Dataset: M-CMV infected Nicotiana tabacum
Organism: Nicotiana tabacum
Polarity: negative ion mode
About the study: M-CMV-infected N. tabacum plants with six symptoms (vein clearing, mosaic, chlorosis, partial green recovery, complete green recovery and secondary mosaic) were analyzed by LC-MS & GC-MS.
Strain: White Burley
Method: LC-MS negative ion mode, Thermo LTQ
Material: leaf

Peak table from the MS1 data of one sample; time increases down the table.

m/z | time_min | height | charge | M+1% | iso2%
300.3 | 5.39 | 1.0e4 | - | - | -
353.4 | 5.39 | 9.5e3 | 1 | 38 | -
106.9 | 5.39 | 5.2e3 | - | - | -
699.7 | 5.39 | 4.8e3 | 1 | 65 | -
655.5 | 5.39 | 2.4e4 | - | - | -
647.6 | 5.39 | 1.0e4 | 1 | 50 | -
774.7 | 5.39 | 5.1e3 | - | - | -
227.3 | 5.40 | 9.9e4 | 1 | 15 | -
653.4 | 5.40 | 1.1e4 | 1 | 42 | -
277.3 | 5.41 | 2.0e5 | 1 | 22 | -
186.1 | 5.41 | 3.0e4 | - | - | -
93.0 | 5.41 | 2.2e4 | 1 | 7 | -
184.1 | 5.41 | 1.8e4 | - | - | -
635.1 | 5.41 | 6.5e3 | 1 | 23 | -
848.0 | 5.41 | 6.3e3 | 1 | 61 | -
397.4 | 5.41 | 5.4e3 | - | - | -
669.6 | 5.41 | 3.7e4 | 1 | 45 | -
295.4 | 5.41 | 1.0e4 | 1 | 23 | -
334.5 | 5.41 | 6.4e3 | 1 | 34 | -
325.4 | 5.42 | 2.3e5 | 1 | 20 | 9
387.0 | 5.42 | 3.6e4 | 1 | 22 | 12
656.7 | 5.42 | 1.3e4 | - | - | -
221.2 | 5.42 | 8.9e3 | - | - | -
691.5 | 5.42 | 5.0e3 | 1 | 54 | -
293.3 | 5.43 | 2.6e4 | 1 | 20 | -
681.7 | 5.44 | 8.6e3 | 1 | 52 | -
663.2 | 5.44 | 8.1e3 | 1 | 38 | -
753.4 | 5.44 | 7.2e3 | 1 | 42 | 26
671.7 | 5.44 | 4.4e3 | 1 | 50 | -
301.4 | 5.45 | 3.3e4 | 1 | 18 | 8
244.4 | 5.45 | 7.2e3 | 1 | 18 | -
485.3 | 5.45 | 4.2e4 | 1 | 28 | 8
271.4 | 5.45 | 2.8e4 | 1 | 21 | -
653.5 | 5.45 | 1.1e4 | 1 | 45 | -
695.6 | 5.45 | 1.0e4 | 1 | 49 | -
847.6 | 5.45 | 5.4e3 | - | - | -
455.5 | 5.45 | 5.1e3 | 1 | 39 | -
981.3 | 5.45 | 4.9e3 | - | - | -
507.4 | 5.46 | 4.9e4 | 1 | 21 | -
269.4 | 5.46 | 1.5e4 | - | - | -
270.5 | 5.46 | 1.3e4 | - | - | -
433.4 | 5.46 | 1.2e4 | - | - | -
157.1 | 5.46 | 1.1e4 | - | - | -
697.7 | 5.46 | 6.5e3 | 1 | 49 | -
550.6 | 5.46 | 6.2e3 | 1 | 46 | -
262.4 | 5.46 | 4.8e3 | - | - | -
935.4 | 5.47 | 2.4e5 | 1 | 52 | -
834.7 | 5.47 | 2.4e4 | - | - | -
555.5 | 5.47 | 1.1e4 | 1 | 31 | -
297.4 | 5.47 | 1.0e4 | - | - | -
329.4 | 5.47 | 6.0e3 | - | - | -
481.4 | 5.47 | 1.0e5 | 1 | 32 | 10
775.3 | 5.47 | 7.2e4 | 1 | 46 | 15
241.3 | 5.47 | 4.3e4 | - | - | -
242.3 | 5.47 | 1.7e4 | 1 | 17 | -
955.3 | 5.47 | 8.3e3 | - | - | -
957.4 | 5.47 | 7.6e3 | 1 | 48 | -
859.2 | 5.47 | 7.1e3 | - | - | -
400.9 | 5.48 | 1.7e4 | 1 | 21 | -
279.4 | 5.49 | 1.3e5 | 1 | 23 | -
339.4 | 5.49 | 8.5e4 | 1 | 24 | 11
394.3 | 5.49 | 9.1e3 | - | - | -
396.4 | 5.49 | 5.5e3 | - | - | -
395.4 | 5.49 | 4.4e3 | - | - | -
953.3 | 5.50 | 9.1e3 | - | - | -
835.7 | 5.50 | 8.2e3 | - | - | -
337.4 | 5.50 | 5.6e3 | - | - | -
495.5 | 5.50 | 5.2e3 | - | - | -
831.7 | 5.50 | 3.8e4 | 1 | 66 | -
373.3 | 5.50 | 8.7e3 | - | - | -
710.6 | 5.50 | 7.0e3 | - | - | -
680.8 | 5.50 | 6.9e3 | - | - | -
291.4 | 5.50 | 6.8e3 | - | - | -
371.2 | 5.50 | 4.7e3 | - | - | -
675.4 | 5.51 | 1.5e5 | 1 | 33 | 8
833.7 | 5.51 | 4.5e4 | - | - | -
485.5 | 5.51 | 7.7e3 | - | - | -
697.4 | 5.51 | 7.5e3 | - | - | -
205.2 | 5.52 | 3.2e4 | 1 | 13 | -
738.7 | 5.52 | 6.5e3 | 1 | 45 | -
709.6 | 5.53 | 1.5e4 | - | - | -
267.4 | 5.53 | 9.7e3 | 1 | 27 | -
707.6 | 5.53 | 6.3e3 | - | - | -
708.8 | 5.53 | 5.4e3 | - | - | -
667.0 | 5.53 | 4.6e3 | - | - | -
305.3 | 5.53 | 2.6e5 | 1 | 19 | 3
331.4 | 5.53 | 2.2e5 | 1 | 27 | -
712.6 | 5.53 | 8.1e4 | 1 | 47 | 12
483.5 | 5.53 | 4.2e4 | 1 | 20 | -
489.3 | 5.53 | 2.9e4 | 1 | 36 | -
409.4 | 5.53 | 7.8e3 | - | - | -
461.5 | 5.53 | 5.5e3 | 1 | 20 | -
860.0 | 5.53 | 4.6e3 | - | - | -
286.6 | 5.54 | 1.4e5 | 1 | 20 | -
285.5 | 5.54 | 3.5e4 | - | - | -
749.5 | 5.54 | 1.2e4 | 1 | 61 | -
748.6 | 5.54 | 9.6e3 | - | - | -
284.5 | 5.54 | 7.1e3 | - | - | -
381.4 | 5.54 | 5.6e3 | - | - | -
667.6 | 5.54 | 5.1e3 | - | - | -
